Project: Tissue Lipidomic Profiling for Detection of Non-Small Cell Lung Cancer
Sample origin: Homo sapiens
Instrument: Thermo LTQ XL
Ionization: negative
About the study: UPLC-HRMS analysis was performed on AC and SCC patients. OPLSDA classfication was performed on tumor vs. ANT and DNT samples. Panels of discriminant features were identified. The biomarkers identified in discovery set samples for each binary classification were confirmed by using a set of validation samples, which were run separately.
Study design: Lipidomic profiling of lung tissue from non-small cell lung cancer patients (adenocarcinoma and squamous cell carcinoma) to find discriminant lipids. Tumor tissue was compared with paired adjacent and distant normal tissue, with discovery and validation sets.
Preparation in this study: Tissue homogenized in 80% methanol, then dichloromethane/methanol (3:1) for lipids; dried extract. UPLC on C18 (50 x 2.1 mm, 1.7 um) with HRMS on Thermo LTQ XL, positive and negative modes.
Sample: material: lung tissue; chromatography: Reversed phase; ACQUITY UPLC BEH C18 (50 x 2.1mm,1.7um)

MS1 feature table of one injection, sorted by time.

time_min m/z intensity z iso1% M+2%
10.24 844.5485 1.5e5 1 54 -
10.26 146.0237 6.6e5 - - -
10.26 868.6469 2.4e5 1 55 18
10.26 766.5767 1.4e5 1 43 -
10.28 926.6128 8.0e4 - - -
10.30 547.1467 2.7e5 1 23 -
10.32 888.6254 2.4e5 1 56 22
10.32 256.9552 1.4e5 - - -
10.32 431.1412 1.1e5 - - -
10.32 389.1197 1.1e5 - - -
10.32 174.8284 9.1e4 - - -
10.34 170.8324 4.1e5 - - -
10.34 1094.6787 3.9e5 1 60 23
10.34 172.8294 2.3e5 - - -
10.34 426.1259 2.0e5 - - -
10.34 866.6303 1.8e5 1 38 -
10.34 299.9193 1.4e5 - - -
10.34 305.9370 1.2e5 - - -
10.36 469.0217 2.2e5 - - -
10.36 137.0233 2.1e5 - - -
10.36 884.6410 2.1e5 - - -
10.36 934.6414 1.7e5 1 65 -
10.36 158.9746 1.6e5 - - -
10.36 701.5129 1.0e5 1 64 -
10.36 275.0356 7.7e4 - - -
10.38 112.9867 1.0e5 - - -
10.40 378.0894 6.2e5 - - -
10.40 126.9038 4.3e5 - - -
10.40 168.8354 2.5e5 - - -
10.40 467.4474 1.0e5 - - -
10.42 677.5462 8.0e5 - - -
10.42 890.5932 2.6e5 1 53 -
10.42 531.1742 2.1e5 - - -
10.42 626.5497 2.0e5 1 47 -
10.42 866.5908 1.8e5 1 57 -
10.42 820.5490 1.3e5 1 44 -
10.42 197.9627 1.1e5 - - -
10.42 599.5297 1.1e5 - - -
10.44 609.5586 4.8e5 1 44 10
10.44 688.5302 2.1e5 1 34 -
10.44 269.9602 1.6e5 - - -
10.44 767.6089 1.4e5 1 43 -
10.44 307.9340 8.1e4 - - -
10.46 248.9605 4.7e5 - - -
10.46 891.6819 1.7e5 1 53 -
10.46 786.5284 9.0e4 1 49 -
10.48 132.8667 5.2e5 - - -
10.48 160.8411 3.9e5 - - -
10.48 162.8382 3.7e5 - - -
10.48 235.9259 1.1e5 - - -
10.48 187.8603 1.1e5 - - -
10.48 146.9649 8.8e4 - - -
10.50 678.5585 3.9e5 - - -
10.50 826.6430 3.7e5 1 53 16
10.50 134.8639 3.0e5 - - -
10.50 894.6300 2.8e5 1 60 -
10.50 843.6323 2.3e5 - - -
10.50 249.9781 1.9e5 - - -
10.50 1060.6574 1.4e5 1 74 -
10.50 862.6092 1.2e5 1 44 -
10.50 164.8353 1.2e5 - - -
10.52 816.6144 1.6e5 - - -
10.52 900.6202 1.1e5 1 50 -
10.52 230.0205 9.0e4 - - -
10.54 690.5966 1.8e5 - - -
10.56 764.5612 7.2e5 1 41 14
10.56 820.5861 6.6e5 1 49 16
10.56 624.5588 7.9e4 - - -
10.58 1056.6620 2.0e5 1 43 23
10.58 1120.6930 1.3e5 1 52 -
10.58 141.0197 8.7e4 - - -
10.60 880.5303 2.0e5 - - -
10.60 316.7394 8.9e4 - - -
10.60 952.6508 8.8e4 - - -
10.62 817.6164 4.8e5 1 51 18
10.62 896.6257 1.7e5 - - -
10.62 960.6555 9.1e4 - - -
10.64 800.6269 1.1e6 1 53 17
10.66 868.6144 5.1e5 1 46 16
10.66 790.5996 4.1e5 1 53 43
10.68 680.5453 5.9e5 1 43 -
10.68 602.5291 2.0e5 1 41 37
10.68 865.5815 2.0e5 - - -
10.72 812.5434 1.1e6 1 46 14
10.72 629.5489 2.9e5 1 44 -
10.72 804.5936 2.2e5 1 53 23
10.72 186.1405 1.8e5 - - -
10.72 858.5474 1.4e5 1 61 -
10.72 102.9613 9.3e4 - - -
10.73 794.5716 7.3e5 1 55 -
10.73 929.6461 1.4e5 - - -
10.75 828.5183 1.0e5 - - -
10.75 225.0126 9.7e4 - - -
10.75 960.5405 9.0e4 - - -
10.75 807.5510 8.8e4 - - -
10.75 829.5331 8.6e4 1 38 -
10.77 874.5131 2.0e5 1 60 -
10.77 1196.7902 1.1e5 - - -
10.77 745.4895 1.0e5 - - -
10.77 842.5249 8.2e4 1 50 -
10.79 163.9073 1.1e5 - - -
10.81 831.6604 2.1e5 1 55 18
10.81 888.6258 1.1e5 1 63 -
10.81 146.9375 1.1e5 - - -
10.83 146.0237 6.4e5 - - -
10.83 842.6296 4.1e5 1 46 45
10.83 868.6490 1.8e5 - - -
10.85 852.6582 1.1e6 1 55 18
10.85 920.6462 6.0e5 1 54 18
10.85 869.6473 5.2e5 1 53 17
10.85 881.5357 1.1e5 - - -
10.85 740.5617 9.2e4 - - -
10.85 802.5156 8.9e4 - - -
10.87 754.5767 1.4e5 1 52 -
10.89 846.6006 2.1e5 1 44 -
10.91 796.5876 4.3e5 1 47 14
10.91 826.6428 3.2e5 1 56 25
10.91 894.6294 2.4e5 1 52 -
10.93 790.5613 3.0e5 1 40 -
10.93 816.6123 2.8e5 - - -
10.93 828.5927 1.2e5 1 50 -
10.95 126.9038 4.4e5 - - -
10.95 170.8324 2.4e5 - - -
10.95 168.8354 1.3e5 - - -
10.95 910.6556 1.1e5 - - -
10.97 231.9315 6.4e5 - - -
10.97 187.9412 3.7e5 - - -
10.97 864.5751 2.7e5 - - -
10.97 160.8411 1.6e5 - - -
10.97 162.8381 1.6e5 - - -
10.97 299.9193 1.5e5 - - -
10.97 172.8294 1.2e5 - - -
10.99 244.0674 3.6e5 - - -
10.99 911.6503 1.8e5 1 48 -
10.99 1112.6890 1.1e5 - - -
11.01 732.5732 2.6e5 1 47 16
11.01 1184.7096 1.5e5 1 54 -
11.01 910.5796 7.6e4 1 67 -
11.03 731.5955 3.7e5 1 37 -
11.03 790.5984 3.2e5 1 48 -
11.03 704.5767 3.1e5 1 57 41
11.03 654.5610 1.2e5 1 62 31
11.03 925.6647 1.1e5 1 55 -
11.05 714.6055 6.8e5 1 53 16
11.05 664.5900 3.7e5 1 45 -
11.05 681.5799 2.0e5 1 41 -
11.05 892.6102 1.6e5 1 56 -
11.05 278.0932 1.1e5 - - -
11.06 782.5931 5.5e5 1 51 12
11.06 177.0398 8.9e4 - - -
11.06 326.0814 8.6e4 - - -
11.06 308.9845 8.3e4 - - -
11.08 802.5770 5.3e5 1 49 -
11.08 279.0895 4.1e5 - - -
11.08 769.9535 2.4e5 2 85 -
11.08 1158.6943 1.7e5 1 56 -
11.08 133.0131 1.2e5 - - -
11.08 142.0400 1.1e5 - - -
11.10 129.0182 3.5e5 - - -
11.10 838.5598 2.4e5 1 58 -
11.10 265.0567 1.9e5 - - -
11.10 943.6753 1.4e5 1 56 -
11.12 750.5879 1.6e5 1 52 -
11.12 307.0674 1.1e5 - - -
11.12 673.5751 8.9e4 1 48 -
11.14 624.5584 9.2e5 1 37 9
11.14 692.5460 7.8e5 1 39 13
11.14 325.0780 6.1e5 - - -
11.14 614.5295 2.9e5 1 51 38
11.14 111.0075 2.5e5 - - -
11.14 122.0235 1.8e5 - - -
11.14 137.0346 1.1e5 - - -
11.14 672.5715 9.0e4 - - -
11.16 960.6564 8.7e5 1 53 17
11.16 146.0237 6.2e5 1 9 -
11.16 641.5487 5.2e5 1 38 10
11.16 820.6088 1.4e5 1 49 -
11.16 154.9976 1.2e5 - - -
11.16 908.5358 8.8e4 1 55 -
11.18 612.5582 1.4e5 1 42 -
11.18 777.5668 1.4e5 - - -
11.20 846.5645 3.8e5 1 61 19
11.22 680.5460 1.0e5 1 46 -
11.22 885.6369 9.3e4 - - -
11.24 866.5932 4.1e5 1 53 -
11.24 914.5508 1.0e5 - - -
11.24 854.6075 7.7e4 - - -
11.26 676.5898 7.9e5 1 45 14
11.26 698.5874 2.5e5 - - -
11.26 666.5611 2.4e5 - - -
11.26 699.5905 2.0e5 1 44 26
11.28 725.6060 5.0e5 1 46 12
11.28 693.5800 5.0e5 1 47 10
11.28 708.6170 4.5e5 1 46 12
11.28 249.9782 2.7e5 - - -
11.28 136.8622 2.5e5 - - -
11.28 235.9259 1.8e5 - - -
11.28 146.9376 1.6e5 - - -
11.28 162.8382 1.5e5 - - -
11.30 758.5943 2.6e5 1 58 -
11.30 115.9195 9.5e4 - - -
11.30 668.5611 9.0e4 - - -
11.30 1034.7378 7.9e4 1 62 -
11.32 849.6717 4.6e5 1 56 18
11.34 869.6777 3.1e5 1 60 18
11.34 846.6244 2.1e5 1 64 -
11.34 752.5613 1.8e5 1 44 -
11.34 724.5718 1.2e5 - - -
11.36 960.0295 1.5e5 1 37 -
11.38 718.5616 3.7e5 1 46 10
11.38 667.5644 1.8e5 - - -
11.38 138.0186 1.7e5 - - -
11.38 112.9860 1.5e5 - - -
11.40 650.5745 1.9e5 1 46 -
11.40 910.6561 1.3e5 - - -
11.40 822.6030 1.0e5 1 55 -
11.41 959.5281 1.3e5 1 77 -
11.45 911.6521 1.6e5 1 48 -
11.45 901.7032 1.2e5 1 59 -
11.47 785.9661 2.7e5 2 80 -
11.47 894.6619 2.1e5 1 52 -
11.47 860.6011 1.1e5 1 47 -
11.49 256.9552 2.1e5 - - -
11.51 121.0395 2.3e5 - - -
11.55 873.6718 6.1e5 1 51 -
11.55 431.1411 2.7e5 - - -
11.55 956.6671 2.0e5 1 67 19
11.55 888.6801 1.8e5 1 65 -
11.55 210.8837 1.6e5 - - -
11.55 157.0511 1.1e5 - - -
11.55 801.5326 1.0e5 1 54 -
11.57 878.6504 1.2e5 1 77 45
11.59 470.1268 7.2e5 1 23 -
11.59 426.1260 5.4e5 1 17 -
11.59 690.6057 2.3e5 1 51 15
11.59 796.5878 2.2e5 1 43 16
11.59 389.1197 1.5e5 - - -
11.59 343.1142 1.4e5 - - -
11.59 297.0691 1.3e5 - - -
11.59 415.1099 1.0e5 - - -
11.59 429.1253 9.1e4 - - -
11.59 657.5134 9.0e4 1 61 -
11.59 905.6701 8.4e4 1 78 -
11.61 733.5451 3.8e5 1 46 16
11.61 774.5878 2.5e5 - - -
11.61 707.5986 1.3e5 1 36 -
11.61 185.0461 8.6e4 - - -
11.61 696.5711 7.7e4 - - -
11.63 132.8667 6.7e5 - - -
11.63 134.8639 4.1e5 - - -
11.63 1185.7364 1.7e5 1 60 36
11.63 163.9073 1.3e5 - - -
11.63 706.6005 1.1e5 - - -
11.63 235.9260 1.1e5 - - -
11.63 373.1416 9.3e4 - - -
11.65 818.6291 4.9e5 1 54 21
11.65 732.5482 9.1e4 - - -
11.65 530.1780 8.2e4 - - -
11.65 689.5379 7.8e4 - - -
11.67 296.0682 6.7e5 - - -
11.67 195.0245 6.4e5 - - -
11.67 341.1252 6.2e5 1 11 -
11.67 154.9728 4.9e5 - - -
11.67 152.9771 3.5e5 - - -
11.67 868.6454 2.5e5 1 60 -
11.67 146.9649 2.2e5 - - -
11.67 139.0060 2.0e5 - - -
11.67 1122.7097 1.7e5 1 73 26
11.67 158.9746 1.6e5 - - -
11.67 225.0126 1.3e5 - - -
11.67 723.5902 1.1e5 1 39 -
11.67 848.5804 1.1e5 1 54 -
11.67 358.9521 8.6e4 - - -
11.67 204.9566 8.4e4 - - -
11.67 679.5083 7.9e4 1 67 -
11.69 370.1406 7.6e5 - - -
11.69 168.8354 4.7e5 - - -
11.69 547.1467 3.1e5 - - -
11.69 340.1301 1.8e5 - - -
11.69 367.2646 1.7e5 1 33 -
11.69 260.9834 1.5e5 - - -
11.69 775.5909 1.4e5 - - -
11.69 134.0349 1.3e5 - - -
11.69 144.0268 1.2e5 - - -
11.69 239.0284 1.2e5 - - -
11.69 158.0350 1.1e5 - - -
11.69 212.9874 9.8e4 - - -
11.69 369.1212 9.0e4 - - -
11.69 163.0253 7.6e4 - - -
11.71 170.8324 7.6e5 1 5 48
11.71 126.9039 4.6e5 - - -
11.71 197.9627 4.2e5 - - -
11.71 531.1743 3.1e5 - - -
11.71 469.0217 2.7e5 1 19 -
11.71 683.5292 2.1e5 1 38 -
11.71 107.0238 2.0e5 - - -
11.71 409.0969 1.3e5 - - -
11.71 212.8814 1.1e5 - - -
11.71 246.8525 1.0e5 - - -
11.71 248.8494 1.0e5 - - -
11.71 445.0737 9.8e4 - - -
11.73 174.8283 2.0e5 - - -
11.73 119.0238 1.7e5 - - -
11.73 180.9724 1.6e5 - - -
11.73 112.9879 1.5e5 - - -
11.73 144.0557 1.2e5 - - -
11.73 148.0506 1.1e5 - - -
11.73 135.0189 7.7e4 - - -
11.73 310.1319 7.5e4 - - -
11.75 844.6449 1.0e5 - - -
11.75 242.9435 8.3e4 - - -
11.75 226.9782 8.0e4 - - -
11.77 847.6561 1.9e5 1 48 -
11.77 501.0926 8.5e4 - - -
11.79 116.0242 1.4e5 - - -
11.79 894.6237 1.0e5 - - -
11.81 920.6774 3.7e5 1 52 21
11.81 162.9815 1.5e5 - - -
11.81 191.1072 1.4e5 - - -
11.81 146.0350 1.2e5 - - -
11.81 170.0352 9.0e4 - - -
11.83 743.6167 1.9e5 - - -
11.83 751.5163 1.0e5 1 51 -
11.84 794.6141 6.0e5 1 50 12
11.84 162.8382 4.5e5 - - -
11.84 224.8032 4.4e5 - - -
11.84 160.8411 3.7e5 - - -
11.84 187.9413 1.9e5 - - -
11.84 726.6271 1.7e5 - - -
11.84 109.0395 1.5e5 - - -
11.84 164.8352 1.3e5 - - -
11.84 187.8604 1.2e5 - - -
11.84 305.9370 9.1e4 - - -
11.86 226.8010 2.5e5 - - -
11.86 716.5979 1.2e5 - - -
11.86 269.9603 1.1e5 - - -
11.86 316.7394 9.4e4 - - -
11.86 1146.7088 7.9e4 1 79 -
11.86 173.0461 7.7e4 - - -
11.88 744.6200 8.0e4 - - -
11.90 840.6586 1.5e5 1 50 -
11.90 770.5334 1.2e5 1 48 -
11.90 777.5324 9.6e4 - - -
11.90 727.6300 7.8e4 - - -
11.92 908.6462 1.3e5 1 68 -
11.94 848.6186 1.0e5 1 47 -
11.96 1044.6626 2.1e5 1 58 26
11.96 884.6253 1.3e5 1 61 -
11.96 717.6006 1.0e5 - - -
12.00 870.6605 1.2e5 1 67 -
12.02 768.5983 5.1e5 1 45 16
12.02 1120.6939 4.2e5 1 59 -
12.02 622.5788 1.3e5 1 53 -
12.02 132.0192 9.1e4 - - -
12.02 141.0197 8.4e4 - - -
12.04 960.6564 2.5e5 1 51 22
12.04 890.6777 2.1e5 - - -
12.04 1169.7559 1.1e5 1 78 58
12.04 700.6110 9.9e4 1 60 -
12.04 831.6349 7.6e4 - - -
12.06 846.5647 1.9e5 1 38 -
12.06 864.5364 1.7e5 - - -
12.06 1073.6878 1.1e5 - - -
12.06 728.6297 8.9e4 - - -
12.08 792.5933 8.3e4 1 60 -
12.10 1178.7808 1.1e6 1 77 -
12.10 940.6723 5.8e5 1 59 16
12.10 872.6849 4.8e5 1 54 -
12.10 862.6560 3.5e5 1 62 38
12.10 889.6743 3.1e5 - - -
12.10 1168.7518 1.4e5 - - -
12.10 1181.7900 1.0e5 - - -
12.10 1122.7009 9.6e4 1 37 -
12.10 891.6817 8.8e4 - - -
12.12 910.6407 1.1e6 1 55 18
12.12 1185.7372 1.9e5 1 68 30
12.12 813.5383 9.6e4 - - -
12.12 786.5193 8.6e4 - - -
12.14 882.6306 2.6e5 1 42 -
12.14 716.6214 1.7e5 1 31 -
12.14 814.6425 1.3e5 1 54 20
12.14 858.5192 1.1e5 - - -
12.14 865.5391 1.0e5 1 45 -
12.14 1096.6937 9.5e4 - - -
12.14 842.5522 8.0e4 1 52 -
12.16 796.5489 6.5e5 1 47 14
12.16 784.6094 2.0e5 1 54 -
12.16 926.5069 7.7e4 1 50 -
12.18 146.0237 6.3e5 - - -
12.18 796.5878 1.8e5 - - -
12.18 122.0348 8.9e4 - - -
12.20 297.0474 1.6e5 - - -
12.20 141.0197 7.6e4 - - -
12.22 758.5705 4.1e5 1 40 15
12.22 844.6433 1.0e5 - - -
12.22 1192.2843 8.6e4 - - -
12.24 822.6029 4.3e5 1 49 15
12.24 132.8667 4.1e5 - - -
12.24 241.0565 1.0e5 - - -
12.24 1165.2629 8.9e4 1 82 64
